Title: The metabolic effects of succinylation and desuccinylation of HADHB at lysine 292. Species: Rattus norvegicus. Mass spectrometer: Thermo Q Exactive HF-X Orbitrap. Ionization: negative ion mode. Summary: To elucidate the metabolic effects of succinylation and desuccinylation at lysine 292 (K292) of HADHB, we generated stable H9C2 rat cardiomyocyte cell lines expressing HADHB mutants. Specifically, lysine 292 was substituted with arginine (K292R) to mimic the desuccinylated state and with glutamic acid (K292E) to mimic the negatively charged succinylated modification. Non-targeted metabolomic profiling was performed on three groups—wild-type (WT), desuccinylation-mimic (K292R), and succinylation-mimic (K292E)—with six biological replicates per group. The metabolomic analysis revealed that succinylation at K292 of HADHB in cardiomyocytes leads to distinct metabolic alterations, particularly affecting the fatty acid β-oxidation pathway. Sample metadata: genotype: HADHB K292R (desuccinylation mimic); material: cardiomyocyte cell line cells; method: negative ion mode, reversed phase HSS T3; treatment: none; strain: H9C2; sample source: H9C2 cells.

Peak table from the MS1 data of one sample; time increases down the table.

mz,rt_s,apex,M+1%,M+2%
229.108,260,6.8e5,-,-
229.144,260,6.8e5,-,-
213.149,260,5.3e5,-,-
158.126,260,4.8e5,-,-
148.979,260,4.3e5,-,-
207.022,261,1.3e6,-,-
147.029,261,7.3e5,-,-
403.555,261,6.7e5,-,-
213.055,261,5.7e5,-,-
98.955,261,5.2e5,-,-
112.039,261,4.8e5,-,-
152.002,261,4.7e5,-,-
181.052,261,4.5e5,-,-
152.071,262,9.3e5,-,-
137.034,262,8.0e5,-,-
133.049,262,7.2e5,-,-
94.980,262,6.3e5,-,-
634.174,262,5.1e5,-,-
160.892,262,4.9e5,-,-
156.894,262,4.6e5,-,-
212.979,263,1.7e6,-,-
474.145,263,8.9e5,-,-
121.038,263,6.1e5,-,-
110.023,263,5.2e5,-,-
908.903,263,5.1e5,-,-
231.978,263,4.3e5,-,-
214.145,263,5.1e6,13,-
116.971,263,4.3e6,-,-
186.113,263,1.2e6,-,-
335.110,263,8.8e5,-,-
172.142,263,7.8e5,-,-
98.973,263,7.5e5,-,-
522.158,263,7.4e5,-,-
574.223,263,6.7e5,-,-
130.058,263,6.3e5,-,-
127.069,263,4.9e5,-,-
87.011,263,4.8e5,-,-
184.061,263,4.2e5,-,-
438.170,263,4.1e5,-,-
216.106,264,1.3e6,-,-
